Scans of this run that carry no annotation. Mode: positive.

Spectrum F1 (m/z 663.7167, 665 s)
strong (>30%): 663.7189
medium (5-30%): 424.2857 380.2590 165.1010 409.2824 279.1699 661.5471 563.4086 235.1424 418.2798 648.9589 639.1361 172.1143 468.3345 510.8607 540.3779 608.0369 230.1484

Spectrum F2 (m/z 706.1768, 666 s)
strong (>30%): 706.1769 686.8301 687.1656
medium (5-30%): 687.4995 687.8345 702.8358 563.4073
weak (<5%): 351.2325 703.1738 409.2869 702.4995 687.2612 313.2181 612.4420 390.2811 331.2238 674.7237 467.3287

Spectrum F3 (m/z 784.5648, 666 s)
strong (>30%): 784.5635
medium (5-30%): 735.8613 736.1979 735.5284 736.5287 736.8624
weak (<5%): 381.2461 737.2199 686.8257 511.3535 117.0984 504.8590 489.3459 720.8611 579.3868 419.2793 687.1575 687.4931

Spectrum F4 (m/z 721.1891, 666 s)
strong (>30%): 721.1910
weak (<5%): 467.3257 496.3489 431.2987 489.3442 389.2707 460.3114 438.3044 431.8033 621.4443 375.2505 99.0868 409.2837 679.4880 665.4684 685.9850 373.2575 525.8804

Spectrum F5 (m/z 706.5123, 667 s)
strong (>30%): 706.5129
medium (5-30%): 687.1696 686.8305 687.5007 380.2676
weak (<5%): 505.3517 679.4950 186.1317 687.8339 674.9672 117.0933 621.4409 438.3022 313.2149 447.3120 409.2779 437.3043 563.3948

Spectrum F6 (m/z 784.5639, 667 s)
strong (>30%): 784.5662
medium (5-30%): 735.8626 735.5280 736.2016 736.5306 737.5409
weak (<5%): 736.8690 468.8186 373.2480 686.8414 781.5657 468.3128 769.5406 554.3961 504.3549 446.2929 475.3289 591.4042

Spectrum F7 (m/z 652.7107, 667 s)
strong (>30%): 652.7108
medium (5-30%): 380.2650 461.3008 374.7455 606.4306 650.4370 497.3317 610.4205 626.4221 395.2712 486.5347 504.8562 90.9824 362.9899 589.5957 650.7332 439.8286 540.3628

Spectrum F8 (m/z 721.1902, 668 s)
strong (>30%): 721.1906
weak (<5%): 447.3121 460.3191 431.2988 679.4836 431.8038 496.3546 402.2772 389.2640 438.3070 491.3412 313.2115 496.8484 621.4377 563.4001 489.8405 547.3839 331.2237

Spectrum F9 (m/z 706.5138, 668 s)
strong (>30%): 706.5131
medium (5-30%): 687.1625 686.8266
weak (<5%): 687.5009 438.3018 380.2607 467.8272 467.3240 505.3577 389.2690 447.3119 621.4417 496.8509 390.2670 409.2892 526.3726 563.4061 525.3751

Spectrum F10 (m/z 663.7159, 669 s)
strong (>30%): 663.7167
medium (5-30%): 520.3495 447.3119 221.0184 186.1360 451.2590 438.8037 438.3666 158.9707 621.9175 409.2762 461.3531 313.2080 563.3925 215.1652 652.7889 525.3682 418.2614

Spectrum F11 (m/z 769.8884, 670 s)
strong (>30%): 769.8871
medium (5-30%): 721.1846 720.8549 721.5250 721.8557
weak (<5%): 417.2754 722.1893 89.0633 467.3264 679.4820 563.4063 496.3509 395.7648 751.5466 446.3014 380.2491 753.5341 766.5502

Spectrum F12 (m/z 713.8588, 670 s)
strong (>30%): 711.5003 438.3033 431.2956 373.2487 460.3186 711.2422 711.0002 547.3854 711.7529 431.7945 467.3318 447.3116 402.2671 467.8297 351.2405
medium (5-30%): 409.2810 117.0949 179.1204

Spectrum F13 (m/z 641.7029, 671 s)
strong (>30%): 641.7030
medium (5-30%): 327.2444 424.2939 634.2501 612.4369 621.4271 163.0016 482.3407 569.5142 438.3118 345.2547 416.0479 584.6047 406.9543 361.9070 540.3627 591.4114 627.4395

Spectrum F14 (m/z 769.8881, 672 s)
strong (>30%): 769.8885
medium (5-30%): 721.5226 720.8508 721.1891 722.1949 721.8565
weak (<5%): 446.3068 767.8900 722.5176 447.3133 453.3068 347.2272 117.0977 475.3210 419.2839 679.4759 437.2966 706.8719

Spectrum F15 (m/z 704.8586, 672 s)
strong (>30%): 447.3116 409.2839 496.3502 467.3293 438.3063 679.4868 563.4002 525.3727 467.8272 389.2672 621.4458 505.3559 380.2640 496.8488 380.7634 351.2381 342.7307 583.4129

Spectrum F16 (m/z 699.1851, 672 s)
strong (>30%): 438.3067 409.2817 467.3269 389.2660 438.8061 447.3125 496.3458 525.3708 448.3230 554.3930 505.3513 186.1316 380.2617 351.2371 467.8278 525.8758 496.8537 583.4177

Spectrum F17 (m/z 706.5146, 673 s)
strong (>30%): 706.5146
weak (<5%): 438.3056 447.3124 467.3279 380.2624 496.3492 525.3743 438.8095 621.4423 505.3549 117.0952 563.3962 409.2866 409.7885 467.8303 157.1299 525.8713 331.2209

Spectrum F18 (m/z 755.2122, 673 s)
strong (>30%): 755.2123
medium (5-30%): 706.8486 706.5131 706.1752 707.1859 707.5112
weak (<5%): 395.2647 366.2497 707.8665 737.5345 99.0867 409.2869 721.5264 569.4087 410.2902 419.2746 453.3137 750.3163

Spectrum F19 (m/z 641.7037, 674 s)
strong (>30%): 641.7031
medium (5-30%): 496.3536 373.2452 158.9698 163.0140 639.4268 639.3126 243.1726 325.2256 621.4372 628.9650 173.1128 389.2556 608.1796 460.3415 534.3702 592.4241 402.2682

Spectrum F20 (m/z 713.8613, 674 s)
strong (>30%): 711.2460 711.8436 373.2458 711.7504 438.2993 712.1728 467.3268 431.3014 711.0023 447.3136 460.3164 489.3389 711.4997 313.2108 117.0970 518.3715 700.5030 496.8549

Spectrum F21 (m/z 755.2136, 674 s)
strong (>30%): 755.2156
medium (5-30%): 706.5093 706.8483 706.1759 707.1817 707.8517
weak (<5%): 467.3271 380.7597 707.5153 735.5300 395.2654 389.2633 753.2219 563.4045 496.3524 424.7990 706.9944 525.3778

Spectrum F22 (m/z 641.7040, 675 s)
strong (>30%): 641.7068
medium (5-30%): 327.2360 525.9155 570.3932 562.3928 639.4544 131.0938 133.0957 519.3556 604.7627 437.3059 639.4163 172.1145 476.3455 553.3868 554.8937 158.9743 331.2635

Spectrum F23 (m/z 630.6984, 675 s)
strong (>30%): 630.6970
medium (5-30%): 525.3640 405.2643 526.3578 329.2549 575.9141 158.1013 518.3687 343.2340 262.9502 417.2841 446.3143 352.2272 358.2598 562.3775 588.9686 492.3668 556.8934

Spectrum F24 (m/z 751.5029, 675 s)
strong (>30%): 706.5140 706.1800 706.8481 707.1790
medium (5-30%): 707.5182 424.2911 749.5352 366.2460 477.3253 409.2819 483.3260 331.2179 505.3588 482.3379 395.2701 419.2795 371.2622 511.3625

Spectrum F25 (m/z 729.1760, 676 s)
strong (>30%): 706.5104 706.1776 706.8456 707.1799
medium (5-30%): 707.5156 726.1817 689.4977
weak (<5%): 707.8494 726.8355 686.8199

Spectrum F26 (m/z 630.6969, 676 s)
strong (>30%): 630.6995
medium (5-30%): 461.3132 409.7925 627.1982 157.1404 511.3784 628.3721 366.2471 504.0233 576.8878 348.8997 374.2532 597.4089 299.3068 177.1215 99.0828 537.0292 489.8425

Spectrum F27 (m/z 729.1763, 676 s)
strong (>30%): 706.5146 706.1771 706.8475
medium (5-30%): 707.1812 707.5129 726.2010 707.8522 725.5140 706.6713 725.8589
weak (<5%): 711.2477 678.5026 692.7259

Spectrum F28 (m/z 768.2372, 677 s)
strong (>30%): 721.1929 720.8549 721.5226 446.3028 447.3123 117.0974 417.2846 380.2548 721.8644
medium (5-30%): 621.4377 764.8698 764.5545 504.3518 525.3640 533.8746 711.5032 359.2368 620.4256

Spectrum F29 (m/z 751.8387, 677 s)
strong (>30%): 706.5137 706.1791 706.8477 707.1804
medium (5-30%): 438.3055 419.2784 707.5172 497.3508 525.8765 424.2890 482.3385 707.8501 157.1290 505.3617 627.4734 651.4551 172.1156 409.2873

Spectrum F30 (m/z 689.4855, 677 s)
strong (>30%): 689.4934 686.8382 687.1693 687.5033
medium (5-30%): 505.3622 108.0873 229.8111 137.1161 371.2540 687.8329 175.1417 518.6871 563.4078 117.0952 173.1332 343.2340 429.9621 453.8044

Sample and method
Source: Mus musculus
MS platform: maXis
Study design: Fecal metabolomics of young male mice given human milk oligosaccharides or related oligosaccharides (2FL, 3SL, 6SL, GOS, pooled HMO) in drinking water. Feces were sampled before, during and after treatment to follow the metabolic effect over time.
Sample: treatment stage: Post-treatment; method: C18 reverse phase, positive ESI LC-MS/MS; treatment: drinking water only (control); time: day after treatment: d9; material: feces
